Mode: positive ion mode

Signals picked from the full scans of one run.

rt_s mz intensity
993 616.469 7.7e1
993 469.303 7.3e1
993 721.503 6.6e1
993 352.293 5.8e1
993 674.648 5.7e1
993 368.309 5.5e1
993 407.344 4.9e1
993 103.958 4.3e1
994 714.594 1.2e2
994 501.410 9.0e1
994 448.389 7.3e1
994 624.637 7.3e1
994 516.442 6.8e1
994 462.399 6.8e1
994 444.351 4.5e1
994 405.327 3.3e1
994 684.597 9.9e1
994 618.603 9.9e1
994 487.389 9.2e1
994 585.499 8.9e1
994 641.546 8.9e1
994 629.535 8.8e1
994 558.494 7.7e1
994 544.471 6.8e1
994 663.478 5.4e1
994 392.312 5.0e1
994 725.616 4.8e1
994 365.299 4.1e1
994 353.289 3.9e1
995 735.468 1.0e2
995 467.425 7.0e1
995 393.322 7.0e1
995 687.586 6.2e1
995 673.555 5.7e1
995 742.628 5.6e1
995 690.690 5.0e1
995 402.295 4.7e1
995 760.587 4.3e1
995 733.589 3.1e1
995 327.259 3.1e1
